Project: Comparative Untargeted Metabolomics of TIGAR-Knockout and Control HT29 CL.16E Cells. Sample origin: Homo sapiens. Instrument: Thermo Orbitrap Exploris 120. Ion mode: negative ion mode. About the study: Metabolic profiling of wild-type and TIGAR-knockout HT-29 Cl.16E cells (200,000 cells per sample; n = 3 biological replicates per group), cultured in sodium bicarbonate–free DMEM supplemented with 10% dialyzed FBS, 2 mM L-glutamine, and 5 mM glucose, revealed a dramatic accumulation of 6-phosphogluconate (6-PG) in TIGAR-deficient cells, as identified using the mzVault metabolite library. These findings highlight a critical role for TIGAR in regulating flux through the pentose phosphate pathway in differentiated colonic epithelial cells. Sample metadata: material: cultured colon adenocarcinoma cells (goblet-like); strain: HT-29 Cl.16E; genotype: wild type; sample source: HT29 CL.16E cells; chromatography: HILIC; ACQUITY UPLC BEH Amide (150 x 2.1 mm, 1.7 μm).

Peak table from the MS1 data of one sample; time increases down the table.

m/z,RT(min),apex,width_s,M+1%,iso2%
152.9863,4.24,6.1e5,2,-,-
71.0138,4.25,1.5e6,2,-,-
175.0248,4.25,9.3e5,2,-,-
115.0037,4.25,9.1e5,2,-,-
515.1024,4.25,8.5e5,4,23,-
351.0610,4.26,6.8e5,2,-,-
112.0517,4.27,1.2e6,7,-,-
161.0455,4.27,2.6e6,2,7,-
128.0353,4.27,1.1e6,7,-,-
112.9611,4.27,1.9e6,4,-,-
165.0405,4.27,9.9e5,12,-,-
298.0700,4.27,7.8e5,2,-,-
99.0451,4.27,5.8e5,3,-,-
426.0122,4.29,1.8e6,2,10,-
166.9961,4.30,5.6e5,1,-,-
200.1292,4.30,1.4e6,3,11,-
112.9611,4.31,1.9e6,5,-,-
332.9921,4.31,6.5e5,2,-,-
182.9695,4.32,4.9e5,2,13,-
252.0626,4.32,3.2e6,3,14,-
286.0504,4.32,6.5e5,4,-,-
173.0026,4.33,1.0e6,1,-,-
87.0451,4.33,8.4e5,4,-,-
121.0295,4.33,6.3e5,30,-,-
124.0074,4.34,2.2e6,4,-,-
213.0170,4.34,1.7e6,7,-,-
289.0678,4.34,1.6e6,8,14,12
100.0040,4.34,4.9e5,4,-,-
173.0026,4.35,1.9e6,2,6,-
194.9058,4.35,1.7e6,3,-,-
324.0273,4.35,4.8e5,3,-,-
290.0882,4.35,2.3e6,3,12,-
128.0353,4.35,1.6e6,8,7,-
533.1130,4.35,1.0e6,2,20,9
293.0450,4.35,8.9e5,11,12,-
182.9672,4.35,7.9e5,1,-,-
89.0244,4.36,1.0e6,2,-,-
324.0509,4.36,5.1e5,4,-,-
222.0983,4.37,2.2e6,2,13,-
193.0354,4.37,2.1e6,2,-,-
258.0751,4.37,2.0e6,2,8,35
166.0179,4.37,1.4e6,1,-,-
257.0434,4.37,1.2e6,3,-,-
256.0594,4.37,9.8e5,5,-,-
134.0472,4.37,7.9e5,21,-,-
398.1040,4.37,4.8e5,5,-,-
221.0667,4.38,6.6e5,4,-,-
286.0603,4.38,6.0e6,2,9,4
172.9579,4.38,1.6e6,5,-,-
194.9059,4.39,2.1e6,6,-,-
163.0248,4.39,1.4e6,4,8,-
112.9611,4.39,1.8e6,3,-,-
89.0244,4.40,1.5e6,2,-,-
193.0354,4.40,2.8e6,4,8,-
124.0074,4.41,1.5e6,1,-,-
165.0193,4.41,7.5e5,17,-,-
194.9062,4.41,1.9e6,2,-,-
115.0037,4.41,3.2e6,2,4,-
89.0244,4.41,2.1e6,1,4,-
172.9579,4.41,1.6e6,1,-,-
116.9286,4.41,1.3e6,8,-,-
113.0244,4.41,1.0e6,6,-,-
72.9931,4.41,9.8e5,8,-,-
182.9672,4.41,8.2e5,2,-,-
71.0138,4.42,3.8e6,3,3,-
325.1844,4.42,5.4e5,10,23,-
336.0331,4.43,1.5e6,3,11,8
243.0623,4.43,7.8e5,3,12,-
393.0717,4.43,5.1e5,3,-,-
87.0087,4.43,1.0e6,7,-,-
218.0670,4.44,3.7e6,2,9,-
215.0328,4.44,2.9e6,3,7,35
179.0561,4.44,2.5e6,3,7,-
112.9611,4.44,1.8e6,2,-,-
168.9812,4.44,1.6e6,2,-,-
367.1049,4.44,1.2e6,2,14,-
200.1292,4.44,9.0e5,3,12,-
245.1143,4.44,7.1e5,2,-,-
89.0244,4.44,2.3e6,2,-,-
197.0932,4.44,9.0e5,17,-,-
119.0170,4.45,6.0e6,16,-,-
200.0564,4.45,3.6e6,2,9,-
112.0517,4.46,1.1e6,17,-,-
130.0874,4.46,5.7e6,14,-,-
87.0087,4.46,1.4e6,2,-,-
280.5424,4.47,9.4e5,3,23,-
324.0273,4.47,6.3e5,3,11,-
284.0347,4.47,1.3e6,3,13,-
154.9474,4.48,2.0e6,10,-,-
73.0295,4.49,3.2e6,3,4,-
112.9611,4.49,2.0e6,2,-,-
196.9943,4.49,7.9e5,11,-,-
89.0428,4.50,7.4e5,117,-,-
99.0088,4.50,8.0e5,3,-,-
172.9579,4.50,2.0e6,6,-,-
154.9474,4.51,2.3e6,3,-,-
196.9943,4.51,9.6e5,2,-,-
515.1024,4.51,6.4e5,6,-,-
211.0014,4.52,5.6e5,21,-,-
536.1127,4.52,5.3e5,6,23,-
134.8947,4.52,5.0e5,4,-,-
318.0402,4.53,1.5e6,10,15,6
204.0513,4.53,7.4e5,2,-,-
203.0561,4.53,4.8e5,4,-,-
195.0510,4.53,4.2e6,9,7,-
194.9058,4.53,2.3e6,3,-,-
95.9802,4.53,9.5e5,36,-,-
338.0467,4.53,5.8e5,7,-,-
185.0455,4.53,4.7e5,5,-,-
318.0766,4.54,3.1e6,2,11,5
358.0321,4.54,7.8e5,6,11,-
124.0074,4.54,1.7e6,3,-,-
200.0298,4.54,1.1e6,8,-,-
232.9247,4.54,8.1e5,5,-,-
222.0983,4.55,5.0e5,3,-,-
231.0987,4.55,6.4e5,3,-,-
278.0882,4.55,6.2e5,4,-,-
128.0353,4.55,1.7e6,9,7,-
170.0459,4.55,1.3e6,3,7,-
314.0649,4.55,5.4e5,3,-,-
144.0666,4.55,5.2e5,2,-,-
306.0402,4.55,4.8e5,5,-,-
518.1020,4.56,6.4e5,9,-,-
194.9059,4.56,2.4e6,4,-,-
154.9474,4.56,2.4e6,2,-,-
112.9611,4.57,1.9e6,2,-,-
551.0759,4.57,5.3e5,6,-,-
275.0345,4.57,4.8e5,7,-,-
378.1513,4.57,1.4e6,2,17,-
563.0761,4.57,7.0e5,8,22,-
292.0610,4.58,9.2e5,5,10,-
165.0193,4.58,7.2e5,7,-,-
87.0200,4.58,1.2e6,7,-,-
533.1130,4.59,1.5e6,6,18,10
196.9943,4.59,9.6e5,9,-,-
167.9972,4.59,9.4e5,5,-,-
193.0354,4.59,8.4e5,7,-,-
103.0037,4.60,1.4e6,3,-,-
165.0339,4.60,1.4e6,2,-,-
116.0717,4.60,4.9e5,2,-,-
462.0921,4.60,5.3e5,4,-,-
87.0087,4.61,2.5e6,5,-,-
172.9579,4.61,1.9e6,3,-,-
74.0247,4.61,8.6e5,1,-,-
133.0143,4.61,8.5e5,10,-,-
286.0681,4.61,6.0e5,6,-,-
112.9611,4.61,1.9e6,3,-,-
138.9707,4.61,1.7e6,1,-,-
280.1039,4.61,1.3e6,14,11,-
307.0407,4.61,4.9e5,11,-,-
124.0074,4.62,1.9e6,1,-,-
134.8947,4.62,7.4e5,1,-,-
398.1040,4.62,5.6e5,1,-,-
371.1041,4.62,5.2e5,1,-,-
282.0422,4.62,1.2e6,6,-,-
384.1519,4.62,8.5e5,2,17,-
147.0299,4.63,5.7e6,2,6,-
562.0920,4.63,3.0e6,3,19,9
211.9966,4.63,1.4e6,2,-,-
74.0247,4.63,1.2e6,2,-,-
103.0037,4.63,1.0e6,2,-,-
146.0095,4.63,5.0e5,3,-,-
129.0194,4.63,3.4e6,2,6,-
194.9058,4.63,2.7e6,3,-,-
164.9550,4.63,2.4e6,13,-,-
226.0834,4.63,1.1e6,5,-,-
112.0517,4.63,1.0e6,7,-,-
331.0437,4.63,7.5e5,11,-,-
165.0193,4.63,6.8e5,14,12,-
324.0508,4.64,3.7e6,3,10,-
305.0642,4.64,1.6e6,3,12,16
202.0833,4.64,5.7e5,3,-,-
270.0732,4.64,5.6e5,3,-,-
259.0394,4.64,5.1e5,6,-,-
286.0504,4.64,1.7e6,4,14,-
116.9286,4.64,1.3e6,11,-,-
252.0626,4.64,1.1e6,3,10,-
240.0626,4.64,1.1e6,3,11,-
306.0567,4.64,7.6e5,3,16,-
256.0398,4.64,1.6e6,2,12,-
260.0711,4.64,6.5e5,4,-,-
214.0833,4.64,6.0e5,2,-,-
300.0299,4.64,4.8e5,2,-,-
112.9611,4.65,1.8e6,2,-,-
130.0509,4.65,1.6e6,1,-,-
88.0403,4.65,1.2e6,1,-,-
242.0783,4.65,8.1e5,7,11,-
194.9059,4.65,2.5e6,4,-,-
424.5787,4.66,1.8e6,3,39,-
580.1026,4.66,1.6e6,4,20,7
850.1653,4.66,1.1e6,3,30,11
130.0510,4.67,6.0e6,2,5,-
88.0404,4.67,4.4e6,2,4,-
156.0303,4.67,2.4e6,2,6,-
115.0037,4.67,1.8e6,2,-,-
112.0404,4.67,8.8e5,2,-,-
561.1080,4.67,7.1e5,3,-,-
242.0436,4.67,7.7e5,2,-,-
408.1619,4.67,5.3e5,3,-,-
257.0780,4.68,3.5e6,2,15,2
243.0275,4.68,7.4e5,2,-,-
305.0689,4.69,1.0e6,4,14,-
101.0244,4.69,9.0e5,4,-,-
185.9645,4.69,6.8e5,67,-,-
154.9474,4.70,3.1e6,2,-,-
231.0623,4.70,1.7e6,2,10,-
114.9582,4.70,6.9e5,3,-,-
214.0834,4.70,5.9e5,4,-,-
172.9579,4.70,2.6e6,8,-,-
196.9943,4.71,1.1e6,2,-,-
111.0200,4.71,7.1e5,3,-,-
112.9611,4.71,1.9e6,4,-,-
258.0732,4.71,1.9e6,4,12,-
261.0728,4.71,1.4e6,2,11,-
116.0717,4.72,1.3e6,1,-,-
181.0718,4.73,5.4e6,4,7,-
326.0392,4.73,1.9e6,3,12,-
197.0932,4.73,9.3e5,20,-,-
96.9696,4.73,1.8e6,1,-,-
78.9590,4.73,1.1e6,9,-,-
196.0017,4.73,8.0e5,3,-,-
243.0623,4.74,4.2e6,2,12,-
199.0013,4.74,5.9e5,3,-,-
116.0717,4.75,1.8e6,2,-,-
96.9696,4.75,1.8e6,3,-,-
166.9751,4.75,7.2e5,3,-,-
154.9474,4.75,2.9e6,7,-,-
164.9550,4.76,2.4e6,2,-,-
112.9611,4.76,1.9e6,2,-,-
95.9802,4.76,9.5e5,5,-,-
134.0472,4.76,1.3e6,2,-,-
111.0200,4.76,8.6e5,10,-,-
348.0865,4.77,2.4e6,3,14,7
284.0347,4.77,7.4e5,3,16,-
324.0273,4.77,5.7e5,2,12,-
163.0026,4.78,6.2e5,2,-,-
784.1500,4.78,5.0e6,2,32,7
116.0717,4.78,2.0e6,2,-,-
258.0554,4.78,5.6e5,4,-,-
806.1322,4.78,5.4e5,2,34,-
562.0921,4.79,1.1e6,3,18,-
391.5708,4.79,8.5e5,2,-,-
664.1176,4.79,2.3e6,2,20,-
112.9611,4.79,1.8e6,5,-,-
224.0677,4.79,1.8e6,3,11,-
556.0790,4.79,8.4e5,2,19,-
225.0517,4.79,7.0e5,3,16,-
164.9550,4.80,2.4e6,5,-,-
194.9059,4.80,1.6e6,6,-,-
266.5449,4.80,6.9e5,2,-,-
89.0244,4.80,1.2e6,5,-,-
134.0472,4.81,3.2e6,5,6,-
619.0696,4.81,7.1e5,3,23,-
113.0244,4.81,5.2e5,2,-,-
270.0732,4.81,4.9e5,3,-,-
335.0668,4.81,2.1e6,4,10,6
570.0758,4.81,8.2e5,2,14,-
229.0119,4.81,6.3e5,4,-,-
536.1128,4.81,6.2e5,7,21,14
564.1078,4.81,5.2e5,5,27,-
71.0138,4.82,3.3e6,1,-,-
172.0251,4.82,1.8e6,2,-,-
179.0561,4.82,1.0e6,2,-,-
72.9931,4.82,8.5e5,2,-,-
302.0995,4.82,5.0e5,2,-,-
133.0115,4.83,6.2e5,4,-,-
276.9731,4.84,1.2e6,2,-,-
112.0517,4.84,9.7e5,4,-,-
202.0788,4.85,1.2e6,3,-,-
236.9880,4.85,8.4e5,2,-,-
321.0637,4.86,2.7e6,4,12,5
87.0087,4.86,1.1e6,4,-,-
71.0138,4.86,5.5e6,4,4,-
89.0244,4.86,5.0e6,5,5,-
179.0561,4.86,2.6e6,5,8,-
113.0244,4.86,1.8e6,3,8,-
193.0354,4.86,1.8e6,6,9,-
535.0810,4.86,1.8e6,2,19,8
119.0350,4.86,1.2e6,4,-,-
320.0672,4.86,6.7e5,3,-,-
331.0719,4.87,5.4e6,13,11,-
151.0183,4.87,7.3e5,2,-,-
131.0350,4.87,5.4e5,5,-,-
72.9931,4.87,1.3e6,6,-,-
101.0244,4.87,1.7e6,12,-,-
367.1048,4.87,1.2e6,4,15,-
353.0531,4.87,6.8e5,6,-,-
326.0433,4.87,5.2e5,8,-,-
113.0244,4.88,1.7e6,3,-,-
85.0295,4.88,1.0e6,5,-,-
197.0932,4.88,8.0e5,11,-,-
161.0455,4.88,7.0e5,6,-,-
268.1303,4.88,7.2e5,62,-,-
215.0328,4.89,5.8e6,1,7,35
134.0472,4.89,1.9e6,2,-,-
124.0074,4.89,1.8e6,1,-,-
128.0353,4.89,1.0e6,9,-,-
134.8947,4.89,9.6e5,2,-,-
242.0800,4.90,2.3e6,2,8,-
297.0828,4.90,7.8e5,2,-,-
87.0087,4.90,1.8e6,4,4,-
164.9550,4.91,2.4e6,14,-,-
119.0350,4.91,7.4e5,3,-,-
523.0810,4.91,5.1e5,2,19,-
112.9611,4.91,2.0e6,2,-,-
154.9474,4.91,1.6e6,5,-,-
172.9579,4.91,1.3e6,1,-,-
78.9590,4.91,5.5e5,5,-,-
320.0923,4.92,1.6e6,3,10,-
198.0327,4.92,2.5e6,9,-,-
124.0074,4.92,1.5e6,2,-,-
111.0200,4.92,1.0e6,4,-,-
386.0328,4.92,3.5e6,3,10,8
134.0472,4.92,2.1e6,3,-,-
134.8947,4.92,9.3e5,1,-,-
353.0590,4.93,1.4e6,4,12,11
95.9802,4.93,1.1e6,6,-,-
112.0517,4.93,1.0e6,10,-,-
89.0244,4.93,1.6e6,5,-,-
486.0431,4.93,5.0e5,3,-,-
536.1126,4.93,5.0e5,7,-,-
233.0779,4.94,1.4e6,2,10,-
559.0787,4.94,4.7e5,4,29,-
227.0674,4.94,6.6e5,5,-,-
268.0447,4.95,5.8e5,3,22,-
154.9474,4.95,2.4e6,2,-,-
400.0792,4.95,8.4e5,3,17,-
561.1081,4.95,6.8e5,3,23,-
353.0291,4.96,2.1e6,5,12,5
112.9611,4.96,1.9e6,5,-,-
134.0472,4.96,1.7e6,1,-,-
291.0293,4.96,8.9e5,5,-,-
116.9286,4.96,1.1e6,8,-,-
217.0830,4.96,8.1e5,2,-,-
78.9590,4.97,5.5e5,1,-,-
308.0559,4.97,2.5e6,3,10,5
232.9247,4.97,5.5e5,7,-,-
225.0517,4.98,1.5e6,3,9,-
124.0074,4.98,1.3e6,3,-,-
243.0623,4.98,1.1e6,3,11,-
505.1179,4.98,1.1e6,3,17,-
134.8947,4.98,6.7e5,1,-,-
403.5552,4.98,1.6e6,2,26,-
808.1187,4.98,1.2e6,2,27,10
182.0224,4.98,7.6e5,3,-,-
154.9474,4.99,2.7e6,4,-,-
172.9579,4.99,2.4e6,6,-,-
194.9059,4.99,2.2e6,5,-,-
580.1026,4.99,1.3e6,3,22,8
445.1573,4.99,8.5e5,2,19,-
78.9590,4.99,7.3e5,2,-,-
165.0193,4.99,5.8e5,6,-,-
98.9652,4.99,5.5e5,1,-,-
114.0560,5.00,3.1e6,1,-,-
542.0807,5.00,9.9e5,2,-,-
134.0472,5.01,1.5e6,2,-,-
111.0088,5.01,4.8e6,2,5,-
253.0929,5.02,1.9e6,2,13,-
182.0224,5.02,1.6e6,6,4,-
197.0932,5.02,6.4e5,18,-,-
146.0458,5.02,6.1e5,1,-,-
112.9611,5.03,1.9e6,4,-,-
485.1015,5.03,5.4e5,2,-,-
288.1202,5.03,5.1e5,3,-,-
128.0353,5.03,3.1e6,1,-,-
115.0037,5.03,3.1e6,2,-,-
243.0275,5.03,8.0e5,4,-,-
102.0560,5.04,3.5e6,1,-,-
320.0559,5.05,1.3e6,13,-,-
88.0404,5.05,1.0e6,2,-,-
344.0705,5.05,5.4e5,2,-,-
287.0522,5.05,1.4e6,4,17,-
359.0441,5.05,5.6e5,4,-,-
352.0450,5.05,2.5e6,2,11,8
78.9590,5.05,2.3e6,1,-,-
223.0360,5.05,5.2e5,4,-,-
260.0711,5.06,6.7e5,5,-,-
110.9853,5.06,1.1e6,2,-,-
171.0412,5.06,6.1e5,2,-,-
337.0630,5.07,2.1e6,4,12,-
184.0017,5.07,9.2e5,5,-,-
353.0363,5.07,9.2e5,3,23,-
418.0050,5.07,6.0e5,2,-,-
226.9963,5.07,5.8e5,7,-,-
168.0278,5.07,3.6e6,4,-,-
78.9590,5.07,2.9e6,4,-,-
266.9399,5.07,9.8e5,4,-,-
673.2310,5.07,7.1e5,4,-,-
280.0204,5.07,6.3e5,2,-,-
331.0550,5.08,1.4e6,4,13,10
203.0674,5.08,8.0e5,2,-,-
533.1128,5.08,6.1e5,3,24,-
198.0327,5.08,1.8e6,5,-,-
219.0623,5.08,1.6e6,2,-,-
328.0585,5.08,1.0e6,2,14,-
614.1240,5.08,5.6e5,2,-,-
100.9336,5.09,5.4e5,4,-,-
164.9549,5.09,2.5e6,2,-,-
183.9707,5.09,1.0e6,4,-,-
435.1729,5.09,7.8e5,2,19,-
